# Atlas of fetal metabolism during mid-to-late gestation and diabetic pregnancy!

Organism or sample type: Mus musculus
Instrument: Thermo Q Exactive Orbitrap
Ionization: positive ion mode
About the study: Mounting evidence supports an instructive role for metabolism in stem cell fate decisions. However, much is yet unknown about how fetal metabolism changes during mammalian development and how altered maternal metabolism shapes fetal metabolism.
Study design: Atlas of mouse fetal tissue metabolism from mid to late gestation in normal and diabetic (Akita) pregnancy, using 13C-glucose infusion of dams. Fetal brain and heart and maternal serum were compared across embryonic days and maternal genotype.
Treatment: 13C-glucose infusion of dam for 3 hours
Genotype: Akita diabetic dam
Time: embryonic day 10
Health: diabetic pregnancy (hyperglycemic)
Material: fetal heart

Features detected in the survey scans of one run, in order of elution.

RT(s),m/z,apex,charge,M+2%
95,658.5071,4.1e5,-,-
95,368.2631,3.9e5,-,-
95,600.4663,3.9e5,-,-
95,394.3519,3.7e5,-,-
95,414.2838,3.6e5,-,-
95,331.2468,3.4e5,-,-
95,408.3673,3.4e5,-,-
98,300.2523,4.0e5,-,-
98,81.0694,3.7e5,-,-
98,189.1117,3.7e5,-,-
98,118.0650,3.3e5,-,-
98,345.2627,3.0e5,-,-
98,331.2835,2.8e5,-,-
98,72.0439,2.6e5,-,-
98,149.0229,2.6e5,-,-
101,210.1847,4.1e5,-,-
101,305.2577,4.1e5,-,-
101,282.2526,4.1e5,-,-
101,479.4559,3.8e5,-,-
101,268.2263,3.7e5,-,-
101,212.2004,3.5e5,-,-
101,74.0596,2.5e5,-,-
103,511.5187,4.0e5,-,-
103,524.3697,3.7e5,-,-
103,319.2738,3.4e5,-,-
103,241.1796,3.3e5,-,-
103,329.2789,3.1e5,-,-
103,258.2057,3.0e5,-,-
103,306.2054,2.8e5,-,-
103,271.1895,2.6e5,-,-
106,278.1851,4.1e5,-,-
106,302.2679,4.1e5,-,-
106,544.3383,4.0e5,-,-
106,290.2105,3.8e5,-,-
106,239.1636,3.8e5,-,-
106,260.1848,3.7e5,-,-
106,269.1741,3.5e5,-,-
106,249.1480,3.4e5,-,-
106,282.3443,3.4e5,-,-
106,207.1585,3.3e5,-,-
106,172.1691,3.0e5,-,-
106,225.1478,2.7e5,-,-
109,272.2579,4.1e5,-,-
109,204.1224,3.7e5,-,-
109,183.1488,3.6e5,-,-
109,216.1953,3.5e5,-,-
109,91.2860,3.4e5,-,-
109,121.1011,3.2e5,-,-
109,72.0715,3.1e5,-,-
109,197.1531,3.0e5,-,-
109,167.1062,2.8e5,-,-
109,187.1324,2.8e5,-,-
109,107.0703,2.7e5,-,-
109,278.1591,2.7e5,-,-
109,211.0960,2.5e5,-,-
111,207.1377,4.1e5,-,-
111,195.1375,3.9e5,-,-
111,173.1169,3.6e5,-,-
111,232.1537,3.6e5,-,-
111,185.1167,3.5e5,-,-
111,227.1272,3.5e5,-,-
111,186.1120,3.2e5,-,-
111,179.1425,2.5e5,-,-
114,280.3174,4.0e5,-,-
114,282.3337,3.9e5,-,-
114,274.1642,3.5e5,-,-
114,300.1798,3.5e5,-,-
114,288.1433,3.3e5,-,-
114,226.1431,2.9e5,-,-
114,122.0963,2.8e5,-,-
114,203.1384,2.8e5,-,-
114,159.1205,2.3e5,-,-
117,220.1535,3.0e5,-,-
120,229.1539,3.3e5,-,-
120,282.2223,2.8e5,-,-
120,194.1167,2.4e5,-,-
120,125.0959,2.2e5,-,-
120,165.0753,2.2e5,-,-
120,72.0441,2.0e5,-,-
120,603.3425,1.5e5,-,-
122,395.3619,3.8e5,-,-
122,198.1850,2.2e5,-,-
122,238.1277,1.7e5,-,-
122,129.0908,1.5e5,-,-
122,97.0650,9.9e4,-,-
125,192.1811,3.1e5,-,-
125,591.3621,2.2e5,-,-
125,197.0930,2.1e5,-,-
125,128.1068,1.8e5,-,-
128,302.2442,2.7e5,-,-
128,509.2778,2.0e5,-,-
128,342.3105,1.6e5,-,-
128,199.1797,1.3e5,-,-
131,143.0812,2.8e5,-,-
131,282.1522,1.4e5,-,-
134,100.0759,2.7e5,-,-
134,353.2653,1.9e5,-,-
134,139.0750,1.6e5,-,-
134,131.1177,1.5e5,-,-
134,383.3257,1.4e5,-,-
134,152.0703,1.3e5,-,-
134,200.1154,1.3e5,-,-
134,213.1120,1.2e5,-,-
134,385.3411,1.2e5,-,-
137,441.1506,2.3e5,-,-
137,144.1016,2.1e5,-,-
137,423.1816,9.9e4,-,-
140,190.1069,3.9e5,-,-
140,192.0686,2.0e5,-,-
140,298.3460,8.7e4,-,-
143,296.0980,2.1e5,-,-
143,223.1536,1.8e5,-,-
143,207.1220,1.2e5,-,-
143,200.1278,8.5e4,-,-
143,201.1231,7.6e4,-,-
143,307.1142,7.5e4,-,-
143,518.3378,7.0e4,-,-
146,245.0990,3.7e5,-,-
146,132.1017,1.9e5,-,-
146,131.0701,1.6e5,-,-
146,193.1069,1.5e5,-,-
146,323.1093,1.1e5,-,-
146,209.1013,1.0e5,-,-
146,86.0604,8.1e4,-,-
146,214.1066,8.1e4,-,-
146,260.1485,6.9e4,-,-
149,192.2322,2.1e5,-,-
149,235.1178,1.1e5,-,-
149,120.0655,1.1e5,-,-
149,224.1486,9.8e4,-,-
149,246.1331,6.6e4,-,-
152,170.0921,1.6e5,-,-
152,161.0918,9.8e4,-,-
152,291.1906,9.3e4,-,-
152,233.1491,7.3e4,-,-
152,138.0659,5.4e4,-,-
155,210.1332,3.1e5,-,-
155,159.1125,1.5e5,-,-
155,202.1492,7.3e4,-,-
155,124.0967,5.2e4,-,-
155,142.0608,3.8e4,-,-
158,250.0927,2.7e5,1,-
158,172.0964,2.2e5,-,-
158,97.0399,1.9e5,-,-
158,332.3300,1.5e5,-,-
158,197.0570,1.4e5,-,-
158,112.0758,1.2e5,-,-
158,237.1329,8.4e4,-,-
158,154.0495,7.4e4,-,-
158,257.1485,5.8e4,-,-
158,264.1433,4.0e4,-,-
161,176.1277,3.0e5,-,-
161,166.1071,1.2e5,-,-
161,148.0965,9.2e4,-,-
161,185.0975,5.4e4,-,-
161,229.1176,4.8e4,-,-
161,189.0657,4.8e4,-,-
161,205.0600,4.6e4,-,-
161,232.0606,4.0e4,-,-
161,143.0700,3.5e4,-,-
164,304.2989,2.3e5,1,-
164,247.1728,1.8e5,-,-
164,155.0812,8.6e4,-,-
164,159.0762,4.0e4,-,-
164,230.1017,3.9e4,-,-
164,254.1591,3.8e4,-,-
164,510.1852,3.6e4,-,-
167,139.0499,3.5e5,-,-
167,175.0499,2.9e5,-,-
167,262.0233,2.8e5,-,-
167,189.1231,1.3e5,-,-
167,138.0547,1.2e5,-,-
167,158.0808,1.2e5,-,-
167,170.0808,8.2e4,-,-
167,121.0396,7.4e4,-,-
167,146.0267,5.6e4,-,-
167,304.2109,4.8e4,-,-
167,202.1700,4.0e4,-,-
167,244.1173,3.8e4,-,-
170,124.0392,3.1e5,-,-
170,380.0858,2.1e5,-,-
170,160.1077,1.2e5,-,-
170,196.1175,1.2e5,-,-
170,269.1600,9.3e4,-,-
170,252.1084,5.3e4,-,-
170,172.0423,4.8e4,-,-
170,165.0655,3.6e4,-,-
170,374.3253,3.5e4,-,-
170,127.0753,3.2e4,-,-
173,144.9818,3.2e5,-,-
173,163.0498,8.6e4,-,-
173,244.9969,6.2e4,-,-
173,256.2991,5.0e4,-,-
173,113.0598,4.9e4,-,-
173,118.1226,4.0e4,-,-
173,129.0657,3.5e4,-,-
173,286.1025,3.3e4,-,-
173,215.1021,3.2e4,-,-
177,176.0914,1.6e5,-,-
177,146.9800,1.4e5,-,-
177,219.1334,1.2e5,-,-
177,240.1013,7.8e4,-,-
177,212.0862,6.5e4,-,-
177,122.0236,5.3e4,-,-
177,212.0746,3.8e4,-,-
177,145.0969,3.4e4,-,-
177,113.0710,2.8e4,-,-
180,140.0339,3.2e5,1,-
180,168.1015,1.6e5,-,-
180,168.0652,1.6e5,-,-
180,317.1484,1.5e5,-,-
180,85.0652,6.6e4,-,-
180,236.0442,6.2e4,-,-
180,296.1693,3.3e4,-,-
180,224.0909,2.0e4,-,-
183,215.1385,1.6e5,-,-
183,221.0147,1.2e5,-,-
183,151.0611,3.5e4,-,-
183,206.0805,3.2e4,-,-
183,212.1168,3.1e4,-,-
183,151.1114,2.2e4,-,-
183,226.1065,1.9e4,-,-
186,219.0179,3.2e5,-,-
186,148.1329,2.3e5,-,-
186,116.0706,1.4e5,-,-
186,190.0494,1.1e5,-,-
186,240.9996,7.0e4,-,-
186,203.0910,7.0e4,-,-
186,113.0346,6.8e4,-,-
186,462.1502,6.6e4,-,-
186,235.0796,5.8e4,-,-
186,283.1028,5.5e4,-,-
186,117.1023,5.3e4,-,-
186,243.0830,4.5e4,-,-
186,229.0813,4.2e4,-,-
186,262.0913,3.9e4,-,-
186,154.0607,2.9e4,-,-
186,187.0571,2.3e4,-,-
186,238.0413,2.3e4,-,-
186,619.1611,2.3e4,-,-
189,101.0599,1.5e5,-,-
189,212.1280,6.6e4,-,-
189,212.0582,6.3e4,-,-
189,220.0791,6.1e4,-,-
189,212.1051,5.6e4,-,-
189,260.1598,4.9e4,-,-
189,452.0866,4.1e4,-,-
189,221.1017,3.1e4,-,-
189,302.0835,2.1e4,-,-
192,453.1861,9.2e4,-,-
192,238.0927,4.6e4,-,-
192,156.0288,4.1e4,-,-
192,281.2942,2.5e4,-,-
192,220.1353,2.4e4,-,-
192,171.1374,2.0e4,-,-
192,213.0753,1.9e4,-,-
196,202.1069,3.1e5,1,-
196,208.1176,5.6e4,-,-
196,220.0320,4.1e4,-,-
196,224.1849,2.5e4,-,-
196,219.0794,2.2e4,-,-
196,354.2838,2.2e4,-,-
199,228.2680,7.0e4,-,-
199,191.0481,5.5e4,-,-
199,136.0503,5.2e4,-,-
199,268.0880,1.9e4,-,-
199,272.1488,1.8e4,-,-
202,271.1130,1.6e5,-,-
202,140.0703,1.0e5,-,-
202,261.0279,1.0e5,-,-
202,461.2089,8.5e4,1,-
202,273.1197,8.3e4,-,-
202,272.1167,6.5e4,-,-
202,269.1000,4.5e4,-,-
202,302.1487,3.2e4,-,-
202,178.1070,3.1e4,-,-
202,454.1894,2.0e4,-,-
205,323.1800,1.4e5,-,-
205,258.1076,1.4e5,-,-
205,97.0399,1.0e5,-,-
205,184.0964,9.5e4,-,-
205,220.1086,8.9e4,-,-
205,217.0814,5.2e4,-,-
205,234.1501,4.5e4,-,-
205,221.1151,3.8e4,-,-
205,220.1029,3.1e4,-,-
205,74.0605,2.8e4,-,-
205,81.0451,2.3e4,-,-
205,256.0582,2.0e4,-,-
205,98.0232,1.8e4,-,-
208,479.1903,1.4e5,1,-
208,258.0729,8.1e4,-,-
208,111.0553,7.4e4,-,-
208,390.2219,3.2e4,-,-
208,165.1131,3.2e4,-,-
208,177.1116,2.7e4,-,-
208,194.1018,2.5e4,-,-
208,245.1120,2.1e4,-,-
208,268.1523,2.0e4,-,-
208,118.0498,2.0e4,-,-
208,237.1227,1.9e4,-,-
212,220.1061,7.5e4,-,-
212,220.1283,6.2e4,-,-
212,178.0528,5.0e4,-,-
212,162.0659,4.5e4,-,-
212,246.1137,4.4e4,-,-
212,136.0550,3.7e4,-,-
212,193.1331,2.4e4,-,-
212,212.1084,2.4e4,-,-
212,183.0761,2.1e4,-,-
212,223.0955,2.0e4,-,-
212,274.1231,1.9e4,-,-
215,114.0550,1.8e5,-,-
215,196.0634,1.3e5,-,-
215,136.0787,6.6e4,-,-
215,167.0445,6.5e4,-,-
215,125.0707,6.5e4,-,-
215,179.0908,5.5e4,-,-
215,90.0553,5.3e4,-,-
215,220.2044,5.1e4,-,-
215,136.1040,4.4e4,-,-
215,212.1769,4.0e4,-,-
215,220.0723,3.0e4,-,-
215,207.0389,2.9e4,-,-
215,622.3487,2.6e4,-,-
215,464.2044,2.4e4,-,-
215,236.1121,2.3e4,-,-
215,324.1835,2.0e4,-,-
215,143.0892,1.7e4,-,-
218,144.0652,2.4e5,1,-
218,137.0586,1.5e5,-,-
218,182.1019,1.2e5,-,-
218,255.1440,9.8e4,-,-
218,355.1710,9.2e4,-,-
218,156.0399,8.5e4,-,-
218,276.1797,6.5e4,-,-
218,136.0561,6.4e4,-,-
218,165.0754,5.5e4,-,-
218,256.1476,4.7e4,-,-
218,205.1178,4.5e4,-,-
218,127.0154,3.9e4,-,-
218,328.1378,3.8e4,-,-
218,180.0861,3.8e4,-,-
218,259.1281,3.6e4,-,-
218,140.0451,3.3e4,-,-
218,192.0861,3.3e4,-,-
218,199.1688,2.6e4,-,-
218,211.1072,2.1e4,-,-
218,218.0450,2.0e4,-,-
218,332.1844,2.0e4,-,-
218,246.0965,1.8e4,-,-
218,135.0753,1.8e4,-,-
221,185.0568,9.4e4,-,-
221,347.1483,8.1e4,-,-
221,250.1277,6.8e4,-,-
221,246.1440,5.2e4,-,-
221,303.1327,4.7e4,-,-
221,168.0320,3.9e4,-,-
221,182.0556,3.6e4,-,-
221,242.1121,2.8e4,-,-
221,316.1607,2.5e4,-,-
221,99.0555,2.4e4,-,-
221,152.0563,2.4e4,-,-
221,227.1018,2.3e4,-,-
221,213.0514,2.0e4,-,-
221,164.0664,1.6e4,-,-
221,213.1591,1.6e4,-,-
225,200.1640,4.1e5,1,-
225,142.0859,1.8e5,-,-
225,186.0756,4.2e4,-,-
225,126.0660,3.7e4,-,-
225,253.2629,3.1e4,-,-
225,342.2009,2.8e4,-,-
225,125.0595,2.7e4,-,-
225,206.0663,2.4e4,-,-
225,197.1280,2.2e4,-,-
225,334.1580,2.1e4,-,-
228,271.2734,3.6e5,1,-
228,128.0704,1.6e5,-,-
228,302.1375,1.2e5,-,-
228,171.0759,3.5e4,-,-
228,401.2461,2.6e4,-,-
228,136.0395,2.5e4,-,-
228,114.0620,2.4e4,-,-
228,127.0500,2.1e4,-,-
228,149.1168,2.0e4,-,-
231,300.1195,2.4e5,1,-
231,166.0723,1.7e5,1,-
231,115.0866,1.1e5,-,-
231,166.1064,7.4e4,-,-
231,192.0684,6.7e4,-,-
231,325.1528,6.1e4,-,-
231,175.1072,5.1e4,-,-
231,180.0320,4.1e4,-,-
231,115.0632,3.6e4,-,-
231,322.1014,3.1e4,-,-
231,117.0658,2.5e4,-,-
231,134.0719,2.0e4,-,-
231,169.1331,2.0e4,-,-
231,100.0395,1.8e4,-,-
